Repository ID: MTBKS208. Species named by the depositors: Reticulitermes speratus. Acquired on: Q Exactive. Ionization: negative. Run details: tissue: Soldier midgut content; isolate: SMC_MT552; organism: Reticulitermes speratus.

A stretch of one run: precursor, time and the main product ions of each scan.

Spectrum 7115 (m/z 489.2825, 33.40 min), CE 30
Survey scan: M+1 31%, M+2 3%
102.9476 <170>
103.9184 <26>
146.9372 <376>
174.9548 <50>
190.9279 <207>
357.3139 <198>
358.3181 <43>
365.2342 <26>
400.9267 <22>
401.3018 <153>
402.3047 <28>
445.2930 <257>
446.2955 <42>
489.2813 <999>

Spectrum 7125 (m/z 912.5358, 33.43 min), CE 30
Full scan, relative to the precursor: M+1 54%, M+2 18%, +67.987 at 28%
74.9826 <105>
128.9580 <999>
225.2094 <110>
232.7695 <150>
279.2329 <344>
281.2476 <763>
543.2106 <191>
567.5451 <126>
638.2301 <135>
658.6096 <155>
768.5544 <437>

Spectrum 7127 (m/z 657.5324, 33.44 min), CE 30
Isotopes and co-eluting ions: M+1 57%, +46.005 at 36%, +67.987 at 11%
124.0155 <999>
144.1210 <70>
233.9298 <64>
657.5322 <539>

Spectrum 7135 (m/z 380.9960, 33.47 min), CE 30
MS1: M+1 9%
93.0930 <719>
146.9366 <842>
174.9547 <999>
284.8866 <914>
337.3754 <761>
361.0373 <742>
361.7521 <704>
374.0710 <885>

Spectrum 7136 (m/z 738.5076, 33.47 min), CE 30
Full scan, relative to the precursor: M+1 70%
79.9390 <130>
189.0071 <154>
195.1562 <148>
220.2480 <159>
255.2325 <876>
303.2322 <999>
304.2350 <232>
577.9138 <194>
722.4970 <181>

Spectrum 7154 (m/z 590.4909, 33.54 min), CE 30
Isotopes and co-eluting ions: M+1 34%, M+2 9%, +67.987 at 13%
58.9257 <50>
109.8847 <55>
124.0154 <521>
273.2386 <75>
388.6837 <68>
400.9576 <79>
590.4921 <999>

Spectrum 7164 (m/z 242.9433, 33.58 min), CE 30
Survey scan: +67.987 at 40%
117.9930 <43>
118.9643 <43>
130.9821 <72>
146.9598 <999>
152.9034 <130>
158.9766 <61>
174.9549 <800>
189.0071 <130>
196.8941 <56>
196.9697 <44>

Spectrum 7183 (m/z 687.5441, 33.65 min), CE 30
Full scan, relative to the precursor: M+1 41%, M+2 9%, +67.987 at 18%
53.0139 <58>
58.0615 <48>
78.9576 <75>
124.0154 <999>
146.9376 <103>
184.8375 <60>
296.1948 <70>
372.1600 <86>
512.8761 <68>
687.5388 <353>

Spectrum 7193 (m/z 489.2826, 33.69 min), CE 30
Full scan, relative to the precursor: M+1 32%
102.9471 <259>
103.9185 <43>
113.0373 <30>
136.8779 <30>
146.9372 <711>
174.9554 <62>
190.9275 <383>
357.3138 <258>
358.3148 <46>
401.3047 <190>
402.3082 <32>
445.2920 <336>
489.2820 <999>

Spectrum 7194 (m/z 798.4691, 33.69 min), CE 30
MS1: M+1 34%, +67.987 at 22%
225.1055 <149>
255.2330 <493>
279.2325 <999>
280.2396 <122>
538.2956 <133>
652.2603 <122>
714.5061 <243>

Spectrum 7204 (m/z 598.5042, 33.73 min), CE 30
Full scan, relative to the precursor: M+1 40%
57.0840 <114>
165.0020 <155>
213.9842 <161>
253.2531 <199>
307.8520 <192>
338.8737 <153>
552.4252 <160>
552.4994 <999>
553.4989 <325>

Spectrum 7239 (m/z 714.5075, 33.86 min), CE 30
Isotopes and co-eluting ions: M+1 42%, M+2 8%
78.9577 <73>
119.0501 <74>
177.8879 <84>
204.0595 <75>
255.2333 <336>
279.2318 <999>
280.2364 <102>
400.7575 <85>
485.1498 <99>

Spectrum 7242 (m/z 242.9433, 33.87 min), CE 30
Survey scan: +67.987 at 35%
78.9574 <74>
115.9191 <49>
118.9646 <57>
130.9821 <86>
146.9599 <997>
152.9030 <139>
174.9549 <999>
189.0072 <111>

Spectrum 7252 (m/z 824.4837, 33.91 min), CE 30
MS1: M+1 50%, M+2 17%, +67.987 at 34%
140.0103 <49>
279.2326 <790>
280.2363 <117>
281.2484 <999>
282.2510 <110>
740.5211 <224>
741.5197 <48>

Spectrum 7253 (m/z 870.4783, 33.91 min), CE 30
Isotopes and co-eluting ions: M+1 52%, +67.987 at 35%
82.0705 <259>
116.9628 <257>
198.2466 <304>
212.0706 <275>
279.2323 <858>
281.2473 <707>
305.6938 <284>
401.1777 <347>
560.2292 <339>
766.5333 <306>
870.4774 <999>

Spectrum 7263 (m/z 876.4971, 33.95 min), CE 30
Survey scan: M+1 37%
159.9432 <123>
279.2324 <964>
280.2378 <167>
281.2478 <999>
282.2512 <142>
320.2555 <124>
407.0320 <120>
566.1738 <230>
728.9294 <122>
740.5236 <312>
787.9581 <138>

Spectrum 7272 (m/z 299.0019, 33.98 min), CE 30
65.0272 <63>
136.9080 <153>
153.1826 <73>
165.0160 <90>
181.0107 <208>
181.8965 <330>
183.9125 <732>
187.9404 <310>
194.8238 <115>
197.0056 <157>
209.0057 <460>
225.0009 <617>
231.9324 <118>
252.9963 <999>
255.9570 <97>
271.0066 <590>

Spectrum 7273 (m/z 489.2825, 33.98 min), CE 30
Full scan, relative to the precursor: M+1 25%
50.9326 <29>
72.9277 <32>
102.9471 <299>
146.9373 <702>
161.0952 <40>
174.9546 <54>
190.9272 <301>
196.8838 <38>
198.7709 <35>
357.3135 <183>
401.3032 <252>
402.3034 <54>
445.2929 <311>
446.3003 <67>
463.1571 <36>
489.2817 <999>

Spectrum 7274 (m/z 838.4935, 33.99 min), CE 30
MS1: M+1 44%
96.9588 <999>
103.8995 <136>
110.8462 <139>
192.1786 <130>
220.1782 <168>
233.0468 <139>
274.8206 <135>
279.2320 <453>
281.2474 <536>
513.6037 <157>

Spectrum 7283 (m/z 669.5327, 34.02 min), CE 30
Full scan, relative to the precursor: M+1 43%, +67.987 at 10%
78.9573 <45>
124.0155 <999>
138.0393 <45>
200.8636 <47>
218.9459 <53>
243.2194 <54>
274.7615 <54>
669.5331 <428>

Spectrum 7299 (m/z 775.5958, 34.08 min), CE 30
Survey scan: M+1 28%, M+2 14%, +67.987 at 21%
78.9577 <559>
168.0416 <630>
196.0826 <98>
715.5724 <999>
716.5775 <310>

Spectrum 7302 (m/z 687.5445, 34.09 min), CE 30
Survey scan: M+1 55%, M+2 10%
124.0157 <999>
237.8147 <69>
306.1992 <74>
395.1949 <67>
459.7469 <57>
635.3866 <66>
687.5399 <367>

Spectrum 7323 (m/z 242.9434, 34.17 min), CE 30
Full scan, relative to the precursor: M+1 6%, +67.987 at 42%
130.9820 <93>
146.9597 <999>
152.9031 <72>
158.9771 <48>
174.9550 <811>
189.0074 <65>

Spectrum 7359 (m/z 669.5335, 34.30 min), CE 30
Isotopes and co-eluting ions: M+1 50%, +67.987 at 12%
102.9470 <66>
124.0156 <999>
124.9575 <43>
125.1245 <47>
134.8492 <50>
146.9372 <70>
576.5839 <48>
614.1835 <62>
669.5301 <431>

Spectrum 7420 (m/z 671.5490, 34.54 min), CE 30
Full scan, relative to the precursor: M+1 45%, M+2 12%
78.9577 <54>
124.0154 <999>
146.9371 <77>
174.9544 <68>
248.0193 <51>
671.5490 <370>

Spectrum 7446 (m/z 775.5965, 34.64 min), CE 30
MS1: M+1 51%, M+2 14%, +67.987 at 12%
78.9577 <674>
168.0417 <999>
264.0721 <53>
310.3080 <53>
715.5742 <972>
716.5820 <299>
737.9308 <57>

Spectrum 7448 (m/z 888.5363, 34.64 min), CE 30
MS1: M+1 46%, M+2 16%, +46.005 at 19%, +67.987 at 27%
111.0648 <159>
120.0847 <167>
128.9582 <999>
128.9664 <148>
134.0476 <131>
255.2330 <543>
281.2472 <223>
379.9531 <150>
583.2462 <143>
744.5549 <253>

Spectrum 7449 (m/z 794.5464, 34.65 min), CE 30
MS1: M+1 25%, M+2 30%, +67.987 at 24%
134.8894 <91>
159.8821 <97>
234.0011 <89>
255.2323 <999>
281.2477 <702>
744.5494 <278>

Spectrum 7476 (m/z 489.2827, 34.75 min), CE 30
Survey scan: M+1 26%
59.9131 <40>
100.9010 <49>
102.9475 <324>
120.9251 <51>
146.9372 <929>
174.9550 <152>
190.9273 <526>
215.8063 <48>
342.9742 <51>
357.3130 <171>
393.3509 <54>
401.3037 <163>
445.2906 <266>
474.5335 <57>
489.2817 <999>

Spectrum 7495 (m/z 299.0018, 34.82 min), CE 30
99.9238 <179>
103.9187 <97>
115.9196 <101>
117.0327 <88>
136.9086 <124>
155.9859 <90>
165.0162 <103>
166.9094 <163>
181.0105 <350>
181.8964 <411>
183.9118 <712>
187.9411 <307>
197.0060 <140>
208.8395 <125>
209.0057 <473>
225.0000 <572>
252.9959 <999>
271.0066 <959>

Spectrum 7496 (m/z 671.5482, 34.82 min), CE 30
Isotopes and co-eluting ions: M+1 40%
90.0883 <70>
108.0586 <56>
124.0156 <999>
146.9363 <83>
532.7587 <67>
549.4787 <63>
671.5519 <439>

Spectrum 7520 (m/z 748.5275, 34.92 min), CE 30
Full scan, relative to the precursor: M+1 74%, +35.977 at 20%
130.0078 <113>
133.9036 <110>
140.0108 <144>
303.2328 <999>
304.2349 <180>
320.2452 <109>
460.3312 <122>
474.9360 <130>
556.6738 <141>
649.2739 <126>
741.7556 <155>

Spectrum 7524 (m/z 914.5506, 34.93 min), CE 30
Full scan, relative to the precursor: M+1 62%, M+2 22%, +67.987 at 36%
119.0512 <58>
128.9581 <665>
265.7015 <74>
281.2478 <999>
282.2512 <98>
770.5677 <267>
771.5681 <96>
819.6793 <78>

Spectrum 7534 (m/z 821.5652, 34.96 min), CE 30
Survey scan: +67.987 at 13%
265.2542 <44>
281.2483 <999>
282.2520 <261>
483.8590 <47>
548.7537 <55>
770.5706 <95>
771.5781 <107>

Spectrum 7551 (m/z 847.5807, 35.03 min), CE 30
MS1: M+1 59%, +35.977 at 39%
61.9870 <999>
116.0855 <188>
390.1752 <210>
559.4062 <214>

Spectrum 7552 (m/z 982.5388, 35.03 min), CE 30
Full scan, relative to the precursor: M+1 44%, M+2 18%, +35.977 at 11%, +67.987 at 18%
112.9842 <999>
148.8884 <213>
299.2043 <197>
356.8271 <173>
494.9848 <196>

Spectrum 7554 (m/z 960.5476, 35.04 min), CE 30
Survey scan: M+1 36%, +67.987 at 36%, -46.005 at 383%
76.9521 <45>
98.0984 <49>
146.9595 <420>
174.9549 <999>
415.0926 <57>
448.1421 <53>

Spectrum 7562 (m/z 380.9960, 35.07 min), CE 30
51.1203 <380>
73.2561 <465>
75.1430 <481>
91.5719 <512>
91.5770 <999>
104.7732 <483>
146.9367 <621>
202.6385 <665>
218.6145 <471>
225.8145 <624>
246.4670 <589>
360.1612 <593>

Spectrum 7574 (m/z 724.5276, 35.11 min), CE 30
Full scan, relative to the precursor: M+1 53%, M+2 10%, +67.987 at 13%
78.9574 <45>
274.8249 <40>
279.2325 <999>
280.2372 <117>
281.2489 <167>
462.2957 <74>
724.5277 <124>

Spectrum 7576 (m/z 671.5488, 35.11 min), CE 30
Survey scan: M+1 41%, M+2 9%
78.9577 <65>
124.0155 <999>
538.6309 <40>
671.5498 <543>

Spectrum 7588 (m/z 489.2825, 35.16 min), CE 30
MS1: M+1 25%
81.9872 <53>
102.9471 <378>
103.9187 <67>
146.9372 <999>
147.9385 <71>
167.9142 <67>
174.9542 <101>
190.9274 <578>
224.1749 <65>
357.3112 <173>
401.3033 <153>
414.8714 <76>
445.2896 <193>
460.0829 <72>
489.2814 <854>

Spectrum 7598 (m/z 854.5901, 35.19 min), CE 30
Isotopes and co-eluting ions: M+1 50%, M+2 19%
78.9576 <143>
174.1711 <121>
259.0983 <111>
283.2640 <647>
303.2332 <999>
311.3735 <119>
400.4650 <166>
794.5646 <531>

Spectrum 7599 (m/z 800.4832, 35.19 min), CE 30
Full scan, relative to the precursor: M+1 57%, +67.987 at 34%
140.0100 <65>
255.2325 <999>
256.2366 <80>
281.2479 <633>
282.2527 <75>
459.2772 <42>
541.2072 <42>
626.3102 <48>
716.5157 <197>
717.5235 <74>
779.1797 <46>

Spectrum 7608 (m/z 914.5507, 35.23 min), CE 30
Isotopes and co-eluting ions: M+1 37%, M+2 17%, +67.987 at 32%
85.9755 <152>
94.9787 <146>
128.9579 <366>
281.2487 <999>
557.7541 <192>

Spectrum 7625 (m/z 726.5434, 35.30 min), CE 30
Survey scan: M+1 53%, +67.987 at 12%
279.2323 <999>
280.2357 <99>
464.3108 <56>
726.5398 <130>

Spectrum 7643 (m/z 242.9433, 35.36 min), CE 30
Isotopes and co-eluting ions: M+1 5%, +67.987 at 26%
115.9192 <68>
118.9644 <79>
130.9820 <108>
146.9598 <999>
152.9030 <95>
158.9769 <51>
174.9550 <991>
175.9579 <48>
189.0066 <159>
223.1561 <41>

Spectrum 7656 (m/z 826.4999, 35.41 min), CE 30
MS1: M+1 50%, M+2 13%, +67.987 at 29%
281.2481 <999>
282.2514 <115>
742.5361 <160>
743.5402 <42>

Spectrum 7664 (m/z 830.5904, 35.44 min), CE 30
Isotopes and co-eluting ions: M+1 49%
78.9573 <45>
168.0422 <42>
279.2325 <751>
280.2355 <86>
281.2481 <999>
282.2513 <128>
283.2635 <356>
770.5682 <319>
771.5692 <81>

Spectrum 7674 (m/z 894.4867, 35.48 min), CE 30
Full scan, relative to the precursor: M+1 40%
113.0272 <43>
113.0345 <61>
281.2482 <999>
282.2535 <69>
550.1968 <56>
577.8876 <50>
603.1125 <50>
622.3838 <51>
742.5363 <267>
743.5369 <67>
810.5215 <54>

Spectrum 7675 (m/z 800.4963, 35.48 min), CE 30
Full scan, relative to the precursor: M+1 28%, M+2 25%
65.9841 <86>
102.9434 <86>
242.7305 <98>
281.2483 <999>
476.5452 <119>
741.5898 <149>
750.1657 <111>
800.4984 <177>

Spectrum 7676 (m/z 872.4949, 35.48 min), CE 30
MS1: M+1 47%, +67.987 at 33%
78.9573 <81>
90.8922 <59>
115.8893 <60>
196.0367 <212>
250.7362 <64>
281.2484 <999>
282.2505 <183>
298.0004 <101>
385.2093 <74>
401.1720 <120>
411.2039 <167>
487.0081 <84>
562.2459 <350>
872.5016 <498>

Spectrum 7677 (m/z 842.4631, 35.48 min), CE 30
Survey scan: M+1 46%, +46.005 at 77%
74.0226 <182>
85.0379 <193>
89.0595 <202>
96.9581 <606>
114.0677 <183>
115.9366 <225>
147.0631 <191>
267.3051 <192>
281.2476 <999>
282.2512 <409>
288.1171 <187>
371.6970 <206>
515.8672 <201>
679.8195 <210>
711.4783 <219>
725.6895 <201>
762.8827 <210>

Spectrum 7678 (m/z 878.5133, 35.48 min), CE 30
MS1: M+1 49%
92.8890 <45>
99.9941 <41>
101.9415 <43>
124.0375 <48>
229.9068 <56>
281.2478 <999>
282.2519 <107>
285.9333 <112>
380.8534 <52>
444.1829 <49>
456.5355 <51>
568.1855 <157>
651.0953 <49>
742.5403 <144>
810.5273 <56>

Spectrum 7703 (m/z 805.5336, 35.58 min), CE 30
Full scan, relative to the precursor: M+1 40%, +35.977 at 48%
61.9868 <85>
74.0770 <59>
74.1019 <63>
121.9787 <72>
281.2480 <999>
282.2509 <148>
377.3103 <73>
393.8614 <76>
405.0700 <74>
612.0978 <81>
742.5372 <155>

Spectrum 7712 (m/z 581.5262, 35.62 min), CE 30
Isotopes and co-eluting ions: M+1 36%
50.0402 <671>
93.1148 <729>
100.9089 <674>
213.8559 <861>
377.0525 <878>
426.5055 <999>
528.6313 <922>

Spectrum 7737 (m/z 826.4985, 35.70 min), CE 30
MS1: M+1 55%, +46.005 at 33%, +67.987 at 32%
135.9785 <45>
174.9541 <50>
281.2484 <999>
282.2516 <98>
493.9023 <49>
742.5364 <135>

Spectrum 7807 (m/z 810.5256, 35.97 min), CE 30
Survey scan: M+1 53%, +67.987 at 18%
268.0399 <98>
279.2330 <999>
280.2343 <150>
281.2486 <187>
283.2633 <363>
363.0096 <95>
372.7446 <106>
569.5307 <115>
576.6498 <104>
639.4630 <118>
742.5416 <280>
758.5775 <118>

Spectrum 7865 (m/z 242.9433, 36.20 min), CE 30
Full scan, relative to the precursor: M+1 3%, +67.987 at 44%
115.9193 <55>
118.9644 <61>
130.9822 <106>
146.9598 <999>
152.9034 <47>
158.9765 <56>
174.9549 <953>
189.0075 <130>

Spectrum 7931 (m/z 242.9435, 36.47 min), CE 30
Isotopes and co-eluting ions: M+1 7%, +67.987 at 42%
115.9193 <72>
118.9645 <50>
130.9819 <83>
146.9599 <999>
152.9032 <46>
158.9764 <46>
174.9550 <915>
189.0069 <129>

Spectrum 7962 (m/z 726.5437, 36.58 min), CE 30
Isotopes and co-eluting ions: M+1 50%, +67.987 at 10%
281.2483 <999>
282.2517 <101>
462.2969 <55>
726.5450 <126>
